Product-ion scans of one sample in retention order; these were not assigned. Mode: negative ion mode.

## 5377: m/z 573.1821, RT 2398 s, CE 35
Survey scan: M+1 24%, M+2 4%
235.237 [41]
413.200 [428]
431.204 [1000]
432.257 [30]
435.193 [146]
527.239 [23]

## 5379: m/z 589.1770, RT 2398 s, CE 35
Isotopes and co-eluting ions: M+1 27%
241.221 [45]
266.947 [27]
319.033 [22]
323.146 [24]
373.232 [66]
389.105 [69]
399.281 [63]
403.254 [37]
411.226 [304]
413.349 [26]
417.185 [1000]
418.396 [24]
419.174 [22]
421.260 [34]
429.204 [32]
443.291 [38]
457.204 [67]
485.125 [27]
503.428 [43]
505.244 [21]
521.285 [107]
529.316 [56]
540.567 [22]
541.439 [38]
543.502 [32]
545.304 [474]
569.459 [35]
571.239 [618]

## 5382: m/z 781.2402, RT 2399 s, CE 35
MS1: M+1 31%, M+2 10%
413.040 [23]
533.310 [1000]
575.234 [33]
693.323 [28]
736.287 [52]
737.147 [55]
763.294 [29]

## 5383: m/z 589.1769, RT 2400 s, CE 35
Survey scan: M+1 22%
241.159 [51]
285.236 [40]
373.265 [50]
388.970 [63]
399.156 [49]
403.137 [29]
411.258 [188]
417.252 [566]
421.185 [22]
427.334 [40]
445.244 [33]
473.370 [25]
487.272 [45]
497.189 [21]
501.483 [46]
503.370 [55]
507.259 [29]
515.468 [47]
521.233 [70]
529.162 [20]
543.246 [24]
545.341 [1000]
571.378 [285]

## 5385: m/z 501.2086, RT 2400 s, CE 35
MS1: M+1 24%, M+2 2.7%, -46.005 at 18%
167.025 [118]
189.102 [29]
333.167 [96]
455.192 [1000]
483.383 [22]

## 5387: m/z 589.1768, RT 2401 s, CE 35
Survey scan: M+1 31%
389.124 [51]
411.203 [281]
413.250 [25]
417.229 [437]
427.254 [72]
445.288 [59]
503.123 [26]
521.219 [36]
541.216 [25]
543.077 [32]
545.303 [1000]
571.326 [260]

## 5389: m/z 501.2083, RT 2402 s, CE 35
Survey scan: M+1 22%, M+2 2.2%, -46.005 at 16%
167.016 [82]
333.185 [63]
455.243 [1000]

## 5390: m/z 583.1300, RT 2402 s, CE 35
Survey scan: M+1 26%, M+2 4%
168.002 [77]
168.967 [24]
178.967 [33]
238.990 [126]
257.172 [43]
275.164 [31]
281.106 [31]
283.165 [83]
299.218 [45]
301.192 [661]
343.133 [36]
357.305 [35]
371.081 [164]
375.101 [26]
389.230 [50]
393.374 [29]
397.115 [44]
413.381 [55]
414.292 [54]
415.185 [659]
431.296 [25]
433.191 [1000]
434.203 [52]
507.300 [279]
521.285 [110]
539.199 [92]
551.248 [183]
565.184 [361]

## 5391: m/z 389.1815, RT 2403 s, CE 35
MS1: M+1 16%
113.009 [47]
128.901 [23]
134.001 [26]
150.067 [27]
158.948 [91]
161.009 [203]
165.072 [60]
178.024 [27]
183.104 [28]
193.029 [489]
195.062 [106]
209.182 [28]
255.244 [22]
280.984 [61]
327.263 [339]
341.137 [1000]
345.211 [856]
371.273 [123]

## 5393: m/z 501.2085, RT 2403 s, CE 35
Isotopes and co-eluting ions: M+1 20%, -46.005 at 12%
167.003 [56]
333.221 [57]
455.283 [1000]

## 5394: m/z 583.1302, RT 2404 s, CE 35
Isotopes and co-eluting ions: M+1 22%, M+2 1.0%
167.157 [30]
168.070 [75]
169.114 [53]
178.972 [58]
239.043 [117]
271.153 [29]
275.021 [70]
281.125 [33]
283.130 [96]
301.159 [813]
367.074 [37]
371.124 [224]
375.227 [50]
389.045 [49]
397.118 [55]
413.224 [59]
415.175 [891]
416.195 [42]
431.231 [29]
433.156 [1000]
434.207 [33]
447.144 [32]
507.186 [272]
521.095 [148]
539.212 [90]
547.144 [38]
551.345 [253]
565.304 [413]

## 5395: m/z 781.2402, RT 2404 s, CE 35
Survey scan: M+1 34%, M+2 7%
349.186 [37]
431.274 [43]
440.272 [24]
468.650 [25]
532.517 [118]
533.208 [979]
534.237 [1000]
545.142 [37]
576.344 [86]
601.218 [30]
644.273 [25]
664.128 [35]
665.622 [30]
692.506 [86]
693.194 [58]
694.319 [174]
700.433 [105]
719.801 [48]
721.765 [42]
730.119 [28]
737.251 [169]
738.357 [191]
750.521 [41]
751.324 [23]
760.263 [99]
761.108 [87]
763.198 [40]
764.283 [54]

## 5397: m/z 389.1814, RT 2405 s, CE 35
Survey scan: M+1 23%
113.090 [35]
134.072 [20]
143.022 [20]
150.068 [38]
159.029 [133]
161.028 [221]
165.134 [71]
178.039 [40]
183.049 [63]
193.023 [513]
195.158 [110]
280.979 [38]
327.305 [500]
329.158 [30]
341.198 [812]
345.324 [1000]
371.219 [297]

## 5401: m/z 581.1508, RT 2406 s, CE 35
167.211 [27]
168.108 [87]
178.998 [34]
211.022 [29]
239.107 [83]
257.053 [51]
274.997 [57]
281.169 [43]
283.142 [77]
299.123 [42]
301.164 [653]
343.064 [30]
371.313 [161]
375.134 [44]
389.263 [66]
397.202 [63]
413.131 [45]
414.300 [55]
415.238 [722]
416.180 [31]
431.217 [55]
433.184 [1000]
434.160 [38]
507.227 [246]
521.302 [151]
539.220 [87]
551.266 [240]
565.305 [428]

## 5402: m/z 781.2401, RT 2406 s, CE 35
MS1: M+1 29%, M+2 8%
322.964 [36]
330.206 [48]
390.195 [53]
426.264 [32]
457.190 [45]
474.043 [47]
489.153 [83]
490.337 [115]
500.978 [36]
505.459 [38]
532.204 [131]
533.199 [676]
534.209 [1000]
575.411 [37]
576.409 [85]
599.437 [53]
602.839 [41]
606.589 [33]
620.470 [40]
648.194 [44]
692.425 [29]
693.326 [68]
694.185 [629]
723.100 [40]
737.682 [321]
738.354 [53]
763.461 [45]
764.506 [213]

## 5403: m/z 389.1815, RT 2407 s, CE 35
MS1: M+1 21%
113.041 [45]
134.063 [54]
149.097 [22]
159.000 [127]
161.030 [205]
165.015 [77]
177.951 [52]
183.116 [61]
191.169 [21]
193.027 [805]
195.062 [169]
209.194 [26]
281.128 [52]
327.295 [455]
341.139 [1000]
345.302 [843]
371.192 [198]

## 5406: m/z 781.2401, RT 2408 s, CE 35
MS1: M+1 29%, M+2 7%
317.065 [26]
387.076 [35]
413.101 [24]
447.367 [61]
490.184 [142]
532.390 [36]
533.267 [283]
534.340 [399]
560.523 [23]
576.563 [77]
620.237 [131]
631.563 [32]
635.583 [25]
648.337 [36]
653.187 [45]
676.292 [35]
694.215 [1000]
695.797 [24]
704.545 [70]
737.567 [63]
738.265 [93]
744.945 [34]
759.872 [81]
764.153 [25]
772.774 [47]

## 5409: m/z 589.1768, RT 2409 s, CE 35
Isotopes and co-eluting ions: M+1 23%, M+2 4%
265.125 [56]
272.254 [61]
317.195 [87]
355.328 [55]
373.208 [68]
381.291 [56]
390.250 [98]
400.227 [65]
401.374 [62]
411.047 [176]
412.194 [246]
413.293 [64]
417.189 [729]
418.311 [450]
427.490 [50]
428.506 [52]
446.377 [95]
461.553 [94]
487.480 [66]
503.368 [116]
505.294 [54]
522.091 [51]
543.477 [66]
545.230 [344]
546.267 [1000]
559.588 [72]
571.302 [688]
572.411 [500]

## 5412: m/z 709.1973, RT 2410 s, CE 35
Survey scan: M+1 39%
263.108 [21]
267.248 [23]
279.004 [86]
282.194 [26]
294.124 [104]
297.236 [35]
309.225 [74]
322.298 [53]
323.144 [92]
337.338 [41]
338.132 [214]
341.253 [413]
353.258 [1000]
371.219 [32]

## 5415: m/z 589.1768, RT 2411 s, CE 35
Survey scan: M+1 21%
242.186 [39]
251.044 [43]
277.836 [42]
381.252 [140]
382.247 [175]
389.460 [96]
390.301 [25]
394.253 [26]
411.231 [95]
412.122 [196]
417.198 [403]
418.232 [344]
427.939 [27]
458.354 [40]
467.519 [36]
471.170 [28]
473.797 [31]
474.796 [26]
501.332 [59]
510.184 [32]
522.120 [85]
530.208 [44]
544.009 [45]
545.426 [202]
546.242 [1000]
554.331 [134]
571.583 [568]
572.506 [263]

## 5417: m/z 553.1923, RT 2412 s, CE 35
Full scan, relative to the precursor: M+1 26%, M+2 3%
162.829 [35]
167.021 [935]
169.071 [32]
179.200 [32]
193.209 [73]
195.007 [146]
245.079 [26]
301.234 [228]
327.155 [42]
357.296 [212]
375.137 [1000]
385.130 [316]
389.303 [28]
390.389 [44]
391.263 [144]
403.480 [32]
415.160 [147]
423.441 [61]
433.140 [562]
465.338 [39]
491.091 [30]
493.165 [46]
506.687 [134]
509.281 [70]
517.441 [45]
523.251 [36]
534.578 [22]
535.380 [235]

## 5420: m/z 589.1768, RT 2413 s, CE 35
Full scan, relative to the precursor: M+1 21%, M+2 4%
373.092 [41]
381.257 [80]
382.142 [172]
390.146 [47]
411.478 [66]
412.350 [250]
413.431 [51]
417.206 [268]
418.242 [310]
457.196 [39]
461.293 [42]
485.448 [50]
499.190 [65]
501.925 [99]
514.555 [40]
520.311 [39]
522.397 [45]
529.140 [38]
530.485 [50]
544.204 [102]
545.354 [204]
546.345 [1000]
554.267 [41]
558.071 [70]
570.292 [57]
571.255 [216]
572.224 [306]
573.130 [48]

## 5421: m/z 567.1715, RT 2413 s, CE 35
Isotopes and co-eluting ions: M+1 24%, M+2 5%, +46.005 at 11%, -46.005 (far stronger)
391.357 [1000]
505.342 [120]
507.502 [34]
523.344 [123]
547.611 [20]
549.339 [240]

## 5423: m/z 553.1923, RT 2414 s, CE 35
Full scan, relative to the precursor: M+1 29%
167.063 [328]
178.981 [27]
194.946 [101]
301.142 [30]
327.326 [83]
357.213 [20]
375.062 [1000]
385.181 [159]
433.143 [48]
506.569 [84]
509.395 [36]
535.449 [41]

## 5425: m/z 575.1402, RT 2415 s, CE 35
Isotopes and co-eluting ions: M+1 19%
184.975 [576]
193.064 [107]
301.139 [119]
367.209 [21]
389.251 [74]
401.199 [55]
413.346 [29]
414.211 [57]
415.248 [23]
419.163 [47]
431.180 [112]
432.305 [302]
433.273 [1000]
434.185 [26]
435.529 [36]
436.352 [24]
501.291 [42]
515.155 [138]
529.464 [25]
531.474 [28]
545.238 [25]
557.339 [35]

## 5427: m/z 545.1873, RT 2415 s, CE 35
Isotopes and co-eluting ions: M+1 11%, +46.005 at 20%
161.009 [35]
179.118 [28]
203.063 [30]
221.040 [34]
263.036 [58]
341.212 [365]
343.308 [97]
359.259 [45]
383.381 [35]
413.248 [58]
425.316 [26]
467.220 [42]
485.272 [740]
501.527 [23]
503.266 [1000]
527.247 [58]

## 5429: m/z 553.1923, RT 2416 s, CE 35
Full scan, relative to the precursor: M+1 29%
167.031 [1000]
195.142 [124]
220.953 [33]
253.200 [28]
301.139 [72]
327.137 [37]
345.335 [22]
357.277 [115]
373.451 [32]
375.117 [975]
385.209 [348]
391.292 [72]
399.992 [23]
403.170 [40]
415.325 [71]
433.373 [43]
434.517 [34]
455.346 [22]
461.421 [22]
491.157 [49]
505.897 [41]
506.856 [173]
535.100 [82]

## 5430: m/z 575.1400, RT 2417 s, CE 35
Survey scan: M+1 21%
184.920 [358]
193.111 [107]
301.137 [41]
337.408 [22]
341.343 [38]
349.278 [21]
389.248 [56]
401.347 [92]
414.186 [32]
419.257 [74]
431.191 [72]
432.135 [75]
433.216 [1000]
494.285 [31]
515.216 [58]
529.353 [30]
531.185 [23]
557.367 [28]

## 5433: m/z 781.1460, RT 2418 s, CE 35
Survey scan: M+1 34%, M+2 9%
489.196 [208]
531.185 [143]
693.227 [1000]
736.276 [65]
736.883 [151]

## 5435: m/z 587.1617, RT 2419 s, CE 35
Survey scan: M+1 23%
241.189 [39]
249.212 [37]
373.323 [109]
377.194 [20]
399.279 [91]
411.322 [22]
417.270 [1000]
457.338 [56]
458.137 [29]
459.319 [48]
491.270 [22]
503.156 [27]
521.150 [32]
525.332 [125]
527.262 [225]
539.165 [204]
543.218 [518]
569.188 [231]

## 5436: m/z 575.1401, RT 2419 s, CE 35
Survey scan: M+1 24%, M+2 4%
184.937 [356]
193.184 [52]
261.004 [23]
301.126 [76]
389.193 [85]
401.282 [49]
413.188 [24]
419.140 [31]
431.334 [26]
432.267 [95]
433.231 [1000]
434.291 [29]
435.304 [28]
529.269 [23]
557.215 [31]

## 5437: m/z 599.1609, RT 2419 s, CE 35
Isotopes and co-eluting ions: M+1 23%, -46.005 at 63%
197.117 [90]
205.177 [133]
219.935 [296]
253.029 [125]
272.145 [94]
273.185 [346]
309.259 [174]
383.177 [95]
399.226 [97]
403.130 [126]
423.417 [320]
430.130 [231]
431.230 [225]
437.193 [372]
457.387 [107]
461.088 [72]
467.468 [340]
470.318 [160]
493.155 [108]
513.440 [312]
538.595 [94]
553.600 [134]
554.468 [105]
555.217 [1000]
557.369 [397]
580.992 [757]
581.756 [284]
589.438 [100]

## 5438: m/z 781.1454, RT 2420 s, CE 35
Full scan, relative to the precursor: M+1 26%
489.318 [156]
531.305 [153]
693.321 [1000]
736.424 [74]
737.128 [161]

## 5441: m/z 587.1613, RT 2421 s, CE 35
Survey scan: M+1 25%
218.916 [25]
243.067 [26]
285.200 [41]
304.764 [33]
318.356 [39]
328.853 [25]
332.186 [27]
337.226 [33]
343.208 [23]
355.177 [23]
373.089 [112]
389.427 [22]
399.284 [169]
414.980 [23]
417.206 [1000]
491.280 [32]
521.128 [20]
525.378 [145]
527.248 [308]
539.305 [182]
541.211 [30]
543.277 [765]
569.389 [256]

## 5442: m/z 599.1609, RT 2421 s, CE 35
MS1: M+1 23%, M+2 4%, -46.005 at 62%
261.195 [758]
271.255 [236]
306.099 [226]
337.285 [228]
349.737 [228]
373.168 [302]
383.252 [413]
423.178 [470]
428.767 [306]
430.281 [395]
431.299 [239]
461.253 [819]
467.545 [598]
469.348 [309]
477.102 [192]
511.192 [323]
512.319 [251]
513.330 [267]
517.292 [192]
534.212 [233]
539.295 [221]
545.548 [741]
554.013 [214]
554.890 [725]
555.564 [302]
568.984 [309]
580.626 [377]
581.515 [1000]

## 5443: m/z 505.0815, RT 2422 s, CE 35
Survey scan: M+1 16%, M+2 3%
242.991 [398]
261.089 [1000]
423.132 [62]

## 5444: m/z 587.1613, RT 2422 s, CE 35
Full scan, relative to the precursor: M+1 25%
254.214 [44]
304.870 [36]
360.134 [42]
364.977 [76]
372.323 [37]
373.107 [109]
374.024 [134]
399.188 [196]
400.295 [41]
408.321 [46]
417.235 [1000]
418.273 [762]
446.290 [41]
455.338 [60]
459.172 [55]
479.481 [35]
500.394 [39]
525.460 [51]
526.234 [134]
527.376 [292]
528.217 [208]
539.221 [298]
540.289 [277]
542.331 [41]
543.640 [370]
544.284 [729]
569.353 [170]
570.294 [319]

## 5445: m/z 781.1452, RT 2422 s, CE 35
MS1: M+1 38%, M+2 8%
489.243 [177]
531.221 [151]
573.198 [25]
693.198 [1000]
735.093 [21]
736.774 [213]

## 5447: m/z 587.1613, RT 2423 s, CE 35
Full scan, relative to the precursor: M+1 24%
304.696 [27]
373.264 [60]
399.253 [57]
417.252 [461]
423.262 [38]
525.331 [65]
527.351 [96]
539.262 [151]
543.236 [1000]
569.295 [156]

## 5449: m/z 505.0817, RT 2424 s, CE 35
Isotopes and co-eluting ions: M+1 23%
242.985 [391]
261.108 [1000]
423.211 [54]

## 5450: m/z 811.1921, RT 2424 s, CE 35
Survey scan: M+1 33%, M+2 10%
563.311 [618]
605.236 [1000]
766.960 [422]

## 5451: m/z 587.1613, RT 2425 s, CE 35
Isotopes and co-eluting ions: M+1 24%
221.960 [64]
263.300 [53]
271.027 [48]
304.911 [89]
321.253 [53]
343.043 [49]
366.253 [48]
373.108 [206]
399.398 [154]
400.306 [64]
417.130 [877]
418.146 [784]
421.080 [70]
462.503 [56]
490.133 [58]
491.237 [52]
526.428 [150]
527.364 [274]
528.327 [298]
539.279 [458]
540.302 [355]
541.814 [73]
543.281 [339]
544.248 [1000]
558.269 [80]
565.848 [88]
569.478 [558]
570.470 [282]

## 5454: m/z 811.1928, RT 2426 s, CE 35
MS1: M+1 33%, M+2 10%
563.236 [551]
605.271 [1000]
766.945 [443]

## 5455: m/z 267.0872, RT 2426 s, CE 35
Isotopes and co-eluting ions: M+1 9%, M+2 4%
86.941 [505]
179.034 [1000]
205.173 [30]
223.196 [35]

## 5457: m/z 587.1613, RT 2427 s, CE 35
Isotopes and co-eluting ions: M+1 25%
285.233 [46]
304.984 [70]
337.327 [41]
343.295 [45]
365.045 [41]
373.196 [80]
374.256 [61]
400.038 [52]
409.021 [64]
411.445 [58]
417.224 [1000]
418.351 [706]
443.731 [49]
499.531 [45]
501.178 [144]
525.322 [131]
526.441 [258]
527.298 [138]
528.358 [122]
539.299 [295]
540.294 [207]
543.256 [336]
544.300 [963]
552.483 [41]
566.218 [64]
569.304 [206]
570.322 [150]
571.475 [59]

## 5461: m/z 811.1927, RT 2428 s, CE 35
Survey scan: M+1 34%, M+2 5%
563.226 [374]
605.251 [1000]
767.056 [361]

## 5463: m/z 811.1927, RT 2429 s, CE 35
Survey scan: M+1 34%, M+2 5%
563.260 [436]
564.365 [260]
605.250 [1000]
606.227 [414]
724.130 [38]
766.903 [512]
768.057 [258]
793.125 [28]

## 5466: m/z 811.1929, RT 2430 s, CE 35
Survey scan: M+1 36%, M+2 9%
519.272 [45]
563.252 [438]
564.375 [91]
605.270 [1000]
606.328 [246]
723.288 [30]
766.375 [39]
767.003 [492]
768.092 [102]

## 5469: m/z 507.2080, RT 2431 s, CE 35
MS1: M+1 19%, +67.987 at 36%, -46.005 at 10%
157.091 [24]
173.079 [46]
175.021 [80]
178.942 [23]
193.088 [41]
243.086 [79]
244.266 [36]
245.099 [79]
261.220 [208]
262.244 [112]
263.254 [199]
327.310 [25]
389.154 [46]
425.158 [65]
446.116 [29]
447.289 [181]
461.221 [1000]
462.242 [21]
463.469 [22]
488.284 [40]
489.324 [234]

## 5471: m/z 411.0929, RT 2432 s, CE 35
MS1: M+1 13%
141.163 [25]
163.054 [35]
191.870 [61]
199.150 [32]
207.018 [310]
241.059 [27]
243.048 [90]
244.054 [21]
258.968 [30]
263.222 [24]
287.119 [27]
305.116 [38]
323.316 [85]
329.158 [379]
339.139 [31]
349.235 [34]
351.205 [1000]
364.891 [76]
367.156 [345]
369.178 [91]
375.326 [36]
392.142 [66]
393.104 [71]
396.002 [24]

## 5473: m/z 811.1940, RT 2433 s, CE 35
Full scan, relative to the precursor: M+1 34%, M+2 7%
519.284 [55]
563.249 [274]
564.299 [93]
605.275 [1000]
606.287 [344]
723.162 [41]
724.299 [53]
766.982 [349]
767.998 [224]

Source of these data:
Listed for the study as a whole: Petroselinum crispum, blank sample
Acquired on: LTQ-FT (Thermo Fisher Scientific)
Sample: treatment: cultivation shelf grown, 34S labeled; cultivar: Paramount; organism: Petroselinum crispum
Title: LC-MS analysis of parsley
Accession: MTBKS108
